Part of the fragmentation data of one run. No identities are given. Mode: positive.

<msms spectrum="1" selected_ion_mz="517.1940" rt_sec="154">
<mz>133.1013 140.0715 146.0210 149.1289 154.0913 181.0571 193.0564 213.1295 229.0750 241.0781 255.9344 312.9723 317.0582 365.9973 371.0918 385.0455 396.1143 437.2338 438.2372 439.2209 506.2033 515.2263</mz>
<int>73 58 68 68 93 58 75 65 138 60 93 118 65 73 68 63 60 999 274 65 73 86</int>
</msms>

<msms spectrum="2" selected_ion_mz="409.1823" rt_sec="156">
<mz>407.1892 409.1834</mz>
<int>999 590</int>
</msms>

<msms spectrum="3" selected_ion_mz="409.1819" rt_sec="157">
<mz>407.1870 409.1838</mz>
<int>999 722</int>
</msms>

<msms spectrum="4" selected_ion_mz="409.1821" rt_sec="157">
<mz>349.1804 407.1883 409.1844</mz>
<int>83 999 323</int>
</msms>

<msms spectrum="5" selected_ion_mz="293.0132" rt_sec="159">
<mz>123.1214 145.0489 161.0918 171.1386 177.1329 189.0703 193.1410 202.1070 206.1454 231.0898 267.9622 271.1492 284.1725 287.0330 290.9402 293.0121</mz>
<int>114 64 81 74 55 72 55 79 60 48 57 86 50 38 41 999</int>
</msms>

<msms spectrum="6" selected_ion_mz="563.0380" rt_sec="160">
<mz>293.0135 294.0181 295.0082 311.0249 481.2536 482.2626</mz>
<int>999 156 76 51 153 71</int>
</msms>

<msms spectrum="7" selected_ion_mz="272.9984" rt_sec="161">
<mz>92.0494 108.0441 109.0454 116.0250 156.0102 157.0138 158.0069 159.0123 271.0295</mz>
<int>228 324 61 67 999 397 106 43 170</int>
</msms>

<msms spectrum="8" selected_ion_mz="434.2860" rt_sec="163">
<mz>89.0590 133.0850 177.1113 221.1377 415.2533 416.2570 417.2590 432.2798</mz>
<int>320 354 191 66 999 232 52 312</int>
</msms>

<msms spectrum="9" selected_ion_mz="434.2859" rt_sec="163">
<mz>89.0590 133.0850 177.1110 221.1373 415.2533 416.2567 417.2581 432.2794</mz>
<int>322 371 200 75 999 249 54 357</int>
</msms>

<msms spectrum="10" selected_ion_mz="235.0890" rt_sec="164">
<mz>108.0283 111.0781 115.8483 116.9663 123.1153 134.0305 137.0319 138.0326 147.0359 160.0461 163.0047 177.0029 181.0595 182.0574 183.0785 200.9977 203.0604 204.0722 205.0139 205.0729 212.0817 235.0916</mz>
<int>78 85 68 151 88 68 95 212 202 76 73 71 80 90 146 71 83 71 132 90 80 999</int>
</msms>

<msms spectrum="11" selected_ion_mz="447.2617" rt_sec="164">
<mz>87.0453 89.0583 103.0380 131.0681 133.0855 147.0658 175.0968 177.1086 191.0902 221.1366 235.1166 279.1413 383.2283 393.2074 411.2216 412.2258 415.2514 429.2320 430.2357 431.2302 447.2591</mz>
<int>82 245 441 44 291 70 44 80 101 50 103 42 49 92 170 77 60 999 268 45 140</int>
</msms>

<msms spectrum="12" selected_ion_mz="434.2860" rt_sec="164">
<mz>89.0589 133.0851 177.1115 221.1378 415.2531 416.2567 417.2582 432.2795</mz>
<int>310 379 195 69 999 248 50 353</int>
</msms>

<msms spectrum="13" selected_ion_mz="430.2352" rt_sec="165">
<mz>89.0591 133.0850 177.1110 221.1375 415.2529 416.2566</mz>
<int>399 387 169 55 999 112</int>
</msms>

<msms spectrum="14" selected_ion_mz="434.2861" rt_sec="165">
<mz>89.0590 133.0848 177.1115 221.1369 415.2533 416.2560 417.2579 432.2799</mz>
<int>382 378 172 61 999 205 48 313</int>
</msms>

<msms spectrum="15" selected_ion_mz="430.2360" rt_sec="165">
<mz>89.0590 103.0380 133.0851 177.1109 221.1379 415.2533 416.2569</mz>
<int>426 47 419 177 60 999 125</int>
</msms>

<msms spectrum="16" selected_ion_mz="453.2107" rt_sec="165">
<mz>393.2085 451.2145 453.2146</mz>
<int>131 999 125</int>
</msms>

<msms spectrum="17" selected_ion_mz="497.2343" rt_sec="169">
<mz>495.2414 497.2351</mz>
<int>859 999</int>
</msms>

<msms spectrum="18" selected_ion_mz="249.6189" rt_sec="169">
<mz>87.9953 140.9920 145.0180 152.0610 154.0716 160.0565 161.0641 163.0249 163.0658 174.0730 183.0777 189.0428 196.0838 205.0897 205.1980 207.0524 219.0798 227.0241 227.1026 228.0809 228.1069 233.0689</mz>
<int>46 46 123 62 49 48 219 251 51 86 346 293 94 310 64 324 86 51 999 48 100 376</int>
</msms>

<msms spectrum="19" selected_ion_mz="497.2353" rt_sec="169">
<mz>495.2405 497.2362</mz>
<int>999 935</int>
</msms>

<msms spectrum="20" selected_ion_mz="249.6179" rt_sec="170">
<mz>89.0589 119.0018 124.9924 139.0505 145.0153 161.0651 163.0283 174.0728 175.0748 183.0759 184.0776 189.0402 202.9132 205.0903 207.0538 207.0852 207.2412 218.0988 223.0185 226.0854 227.1057 233.0679</mz>
<int>135 57 109 225 257 455 323 96 64 421 77 294 87 938 426 94 57 64 78 62 999 441</int>
</msms>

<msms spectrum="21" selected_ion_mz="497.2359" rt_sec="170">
<mz>437.2335 495.2410 497.2385</mz>
<int>88 999 329</int>
</msms>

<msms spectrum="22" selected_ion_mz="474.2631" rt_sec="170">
<mz>89.0589 133.0850 177.1110 221.1378 459.2795 460.2826</mz>
<int>412 427 181 58 999 134</int>
</msms>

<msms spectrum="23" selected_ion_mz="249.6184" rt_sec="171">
<mz>89.0577 100.9939 103.0720 108.1084 139.0511 143.0837 145.0145 146.0163 149.0364 158.9181 161.0631 163.0271 174.0730 183.0746 189.0425 196.0499 205.0899 206.1007 207.0559 227.1030 233.0702 242.0396</mz>
<int>101 123 67 69 113 95 159 63 89 67 238 248 139 391 513 65 325 67 541 999 270 71</int>
</msms>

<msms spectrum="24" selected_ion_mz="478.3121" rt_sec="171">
<mz>89.0590 133.0851 177.1110 221.1373 459.2799 460.2819 461.2851 476.3057</mz>
<int>509 492 220 64 999 237 57 539</int>
</msms>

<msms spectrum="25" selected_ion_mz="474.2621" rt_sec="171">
<mz>89.0590 103.0381 133.0848 177.1110 221.1364 459.2789 460.2827</mz>
<int>429 44 429 182 51 999 128</int>
</msms>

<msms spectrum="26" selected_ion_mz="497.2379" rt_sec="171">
<mz>437.2359 495.2411 497.2404</mz>
<int>97 999 129</int>
</msms>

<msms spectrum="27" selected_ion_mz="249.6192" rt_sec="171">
<mz>105.0110 112.9895 137.0150 145.0036 161.0342 161.0647 163.0293 169.0997 173.9863 177.0006 183.0778 187.1268 189.0369 195.1378 196.0814 198.1539 205.0902 207.0512 218.0911 227.1038 233.0699 242.8394</mz>
<int>95 95 128 80 152 999 279 194 114 118 346 147 279 227 213 199 544 435 166 488 578 99</int>
</msms>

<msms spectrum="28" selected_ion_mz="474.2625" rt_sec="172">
<mz>89.0590 103.0376 133.0846 177.1111 221.1369 459.2795 460.2833</mz>
<int>268 65 312 194 67 999 132</int>
</msms>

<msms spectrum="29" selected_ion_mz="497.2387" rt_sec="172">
<mz>437.2355 495.2406 497.2379</mz>
<int>132 999 71</int>
</msms>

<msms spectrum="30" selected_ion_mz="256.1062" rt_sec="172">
<mz>95.0487 122.9932 137.0330 155.0023 155.9588 156.0939 159.0457 159.0757 162.0678 165.0295 168.0577 169.0498 174.0741 181.0613 183.0714 192.9584 210.1184 227.1023 237.0368 239.1483 251.0865 256.1044</mz>
<int>104 94 118 91 57 94 209 98 118 104 118 114 138 219 229 94 61 98 94 74 98 999</int>
</msms>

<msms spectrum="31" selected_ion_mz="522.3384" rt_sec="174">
<mz>89.0590 133.0848 177.1109 221.1372 503.3059 504.3093 505.3128 520.3324 522.3364</mz>
<int>565 554 230 58 999 246 46 916 45</int>
</msms>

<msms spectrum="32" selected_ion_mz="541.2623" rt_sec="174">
<mz>539.2654 541.2613</mz>
<int>523 999</int>
</msms>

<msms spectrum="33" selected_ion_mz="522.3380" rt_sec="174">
<mz>89.0589 133.0848 177.1111 221.1367 265.1636 503.3057 504.3092 505.3108 520.3323 522.3382</mz>
<int>364 403 198 70 48 999 233 49 918 42</int>
</msms>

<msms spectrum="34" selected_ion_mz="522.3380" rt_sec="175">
<mz>89.0590 133.0850 177.1115 221.1378 265.1632 503.3061 504.3098 505.3120 520.3330 522.3381</mz>
<int>368 416 212 70 43 999 234 52 949 54</int>
</msms>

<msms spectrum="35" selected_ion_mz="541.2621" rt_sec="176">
<mz>481.2612 539.2672 541.2626</mz>
<int>89 999 530</int>
</msms>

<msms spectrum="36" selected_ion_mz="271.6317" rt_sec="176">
<mz>112.0403 139.0502 145.0161 148.0594 161.0625 163.0280 181.0343 183.0773 187.0271 189.0433 196.0833 205.0898 206.8770 207.0501 218.0970 226.1057 227.1022 233.0676 249.1169 250.1221 251.0796 252.0895</mz>
<int>77 243 391 110 106 198 143 334 112 202 159 312 94 261 108 104 414 432 999 110 434 92</int>
</msms>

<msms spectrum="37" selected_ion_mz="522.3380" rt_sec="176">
<mz>89.0590 133.0850 177.1111 221.1371 503.3059 504.3091 505.3109 520.3321 522.3379</mz>
<int>501 514 223 74 999 231 50 876 48</int>
</msms>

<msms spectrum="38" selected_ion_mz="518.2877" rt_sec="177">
<mz>89.0591 133.0849 177.1109 221.1372 503.3062 504.3078</mz>
<int>391 444 178 59 999 155</int>
</msms>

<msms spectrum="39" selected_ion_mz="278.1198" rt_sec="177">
<mz>96.0907 116.9622 138.0349 139.0552 147.0423 149.0211 152.0665 161.0665 168.0523 171.0464 177.0405 183.0793 190.0610 196.0698 203.0631 203.0785 222.0156 225.0934 226.0680 227.0974 274.9787 278.1163</mz>
<int>102 86 108 126 108 173 102 102 102 86 96 213 136 89 99 96 80 86 136 253 86 999</int>
</msms>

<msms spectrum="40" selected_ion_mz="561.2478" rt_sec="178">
<mz>87.0425 89.0591 133.0849 177.1099 221.1399 265.1561 503.3121 547.3316 548.3356 561.2481</mz>
<int>100 879 993 383 98 58 51 999 133 179</int>
</msms>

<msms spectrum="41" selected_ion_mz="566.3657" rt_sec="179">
<mz>89.0591 133.0850 177.1112 221.1370 547.3325 548.3356 564.3589 566.3644</mz>
<int>274 302 140 41 630 162 999 57</int>
</msms>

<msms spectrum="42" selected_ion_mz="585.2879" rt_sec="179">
<mz>583.2961 585.2876</mz>
<int>475 999</int>
</msms>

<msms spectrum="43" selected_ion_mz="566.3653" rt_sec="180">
<mz>89.0589 133.0850 177.1112 221.1370 547.3329 548.3362 549.3386 564.3595 566.3663</mz>
<int>290 306 144 45 644 172 41 999 61</int>
</msms>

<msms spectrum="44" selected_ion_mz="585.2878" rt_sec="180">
<mz>583.2933 585.2885</mz>
<int>573 999</int>
</msms>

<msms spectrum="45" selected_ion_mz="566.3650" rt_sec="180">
<mz>89.0589 133.0849 177.1112 221.1378 547.3326 548.3359 564.3593 566.3646</mz>
<int>274 310 143 48 673 171 999 60</int>
</msms>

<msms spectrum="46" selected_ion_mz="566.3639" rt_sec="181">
<mz>89.0590 133.0850 177.1111 221.1372 547.3322 548.3341 564.3588 566.3666</mz>
<int>397 370 145 41 667 181 999 61</int>
</msms>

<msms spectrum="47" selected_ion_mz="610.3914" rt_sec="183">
<mz>89.0591 133.0855 177.1113 591.3584 592.3620 608.3851 610.3917</mz>
<int>237 263 114 420 126 999 65</int>
</msms>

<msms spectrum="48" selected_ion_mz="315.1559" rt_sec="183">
<mz>89.0594 133.0877 145.0145 163.0286 166.0894 174.0730 177.1119 196.0843 205.0918 207.0528 210.1163 218.1003 227.1006 233.0704 240.1139 251.0765 271.1312 277.0959 293.1428 296.1851 307.1700 315.1559</mz>
<int>117 47 36 44 74 43 37 38 59 75 55 43 31 81 47 58 95 67 181 27 48 999</int>
</msms>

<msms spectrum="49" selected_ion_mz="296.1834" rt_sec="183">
<mz>80.0547 89.0586 90.0614 102.0658 120.0751 124.0792 133.0851 155.0974 164.1037 177.1114 178.1091 199.1268 221.1386</mz>
<int>235 739 46 147 42 195 999 145 53 381 46 57 95</int>
</msms>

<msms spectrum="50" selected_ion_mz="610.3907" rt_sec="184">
<mz>89.0592 133.0851 177.1111 591.3591 592.3630 608.3859 610.3900</mz>
<int>216 224 106 442 129 999 71</int>
</msms>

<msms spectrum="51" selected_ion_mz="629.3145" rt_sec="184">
<mz>627.3192 629.3142</mz>
<int>617 999</int>
</msms>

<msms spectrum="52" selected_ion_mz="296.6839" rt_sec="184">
<mz>80.0536 89.0593 102.0666 124.0795 131.0711 133.0850 146.0951 155.0986 177.1108 178.1134 199.1247 221.1388</mz>
<int>241 999 259 321 47 706 104 253 437 59 64 62</int>
</msms>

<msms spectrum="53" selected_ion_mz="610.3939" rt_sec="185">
<mz>89.0589 133.0852 177.1113 591.3591 592.3614 608.3853 610.3895</mz>
<int>307 347 128 411 123 999 68</int>
</msms>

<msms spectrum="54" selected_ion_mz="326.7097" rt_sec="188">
<mz>80.0538 89.0590 90.0614 102.0677 124.0792 133.0851 144.0752 146.0949 155.0971 166.0889 177.1113 188.1036 199.1245 210.1177 221.1375 222.1418 243.1377 265.1602 296.1808 318.1954</mz>
<int>123 999 42 53 123 769 176 92 108 133 549 65 125 52 90 52 43 47 61 59</int>
</msms>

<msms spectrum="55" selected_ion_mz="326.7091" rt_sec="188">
<mz>80.0545 89.0592 90.0643 102.0673 111.0730 124.0779 131.0653 133.0851 144.0771 146.0930 155.0976 168.1075 175.0907 177.1112 188.1029 199.1236 221.1355 309.1839 318.1934</mz>
<int>92 999 42 119 77 69 44 749 127 75 128 44 51 465 57 70 129 44 98</int>
</msms>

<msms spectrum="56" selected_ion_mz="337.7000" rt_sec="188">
<mz>89.0586 133.0848 134.0874 144.0753 145.0146 166.0877 177.1126 188.1008 189.0410 196.0813 207.0546 210.1183 218.0979 232.1264 233.0708 251.0804 254.1422 277.0959 315.1557 315.6582 329.1892 329.6915</mz>
<int>999 551 82 421 105 295 272 261 87 94 104 138 105 83 85 92 112 126 187 94 160 102</int>
</msms>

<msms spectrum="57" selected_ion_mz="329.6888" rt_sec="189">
<mz>80.0557 87.0429 89.0591 90.0626 107.0667 133.0858 144.0772 166.0888 167.0903 175.0947 177.1101 178.1156 188.1022 210.1148 221.1327 222.1450 224.8430 232.1291 263.1551 329.6885</mz>
<int>64 57 999 54 42 826 793 569 58 53 203 54 165 105 123 50 41 112 50 48</int>
</msms>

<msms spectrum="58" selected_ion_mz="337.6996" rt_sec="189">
<mz>89.0592 90.0621 133.0848 144.0763 145.0150 166.0879 177.1106 188.1036 189.0396 189.1042 196.0875 207.0537 210.1159 240.1107 251.0788 254.1436 277.0972 303.1107 315.1574 315.6622 329.1854 330.1862</mz>
<int>999 136 561 562 121 524 256 461 98 71 110 112 177 89 234 120 171 76 272 82 381 80</int>
</msms>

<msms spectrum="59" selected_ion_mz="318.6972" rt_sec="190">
<mz>80.0545 89.0586 102.0676 124.0795 133.0852 146.0930 151.0950 155.0997 164.1054 177.1115 190.1294 199.1249</mz>
<int>346 976 275 202 999 63 62 224 46 353 43 64</int>
</msms>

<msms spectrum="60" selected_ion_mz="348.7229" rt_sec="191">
<mz>87.0417 89.0590 90.0631 102.0667 124.0808 133.0848 144.0765 155.0983 166.0896 177.1118 188.1031 199.1254 221.1390 243.1474 340.2089 347.1675</mz>
<int>95 999 76 96 89 705 138 207 123 513 77 115 207 55 73 224</int>
</msms>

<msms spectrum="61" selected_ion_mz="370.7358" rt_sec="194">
<mz>80.0547 87.0413 89.0592 90.0623 102.0674 124.0809 133.0849 134.0884 155.0991 166.0916 177.1115 178.1136 188.1046 199.1220 221.1390 243.1489 265.1562 309.1885 362.2233 369.1807</mz>
<int>75 73 713 57 96 105 999 51 251 62 759 57 102 220 170 76 47 55 109 274</int>
</msms>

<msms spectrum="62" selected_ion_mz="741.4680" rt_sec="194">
<mz>87.0427 89.0591 117.0885 131.0713 133.0850 134.0900 175.0946 177.1111 221.1386 397.2551 441.2719 723.4393 724.4337 725.4414 741.4681</mz>
<int>53 615 35 37 806 48 55 376 41 40 36 581 100 58 999</int>
</msms>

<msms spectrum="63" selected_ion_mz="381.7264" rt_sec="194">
<mz>89.0591 102.0694 124.0791 133.0850 134.0888 144.0767 155.0982 166.0887 177.1099 188.1001 199.1232 210.1168 218.0965 221.1370 232.1296 233.0672 254.1456 362.2220 362.7264 371.2357 373.2159 373.7177</mz>
<int>999 59 61 537 60 256 68 236 307 234 53 142 53 119 188 72 143 177 94 73 303 135</int>
</msms>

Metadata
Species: Homo sapiens
MS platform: maXis impact HD
Preparation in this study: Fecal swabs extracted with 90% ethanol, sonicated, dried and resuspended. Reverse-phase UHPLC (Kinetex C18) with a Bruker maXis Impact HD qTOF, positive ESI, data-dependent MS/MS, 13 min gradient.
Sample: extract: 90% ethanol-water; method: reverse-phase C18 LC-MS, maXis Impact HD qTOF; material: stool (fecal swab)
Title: American Gut Phase 1 - Metabolomics
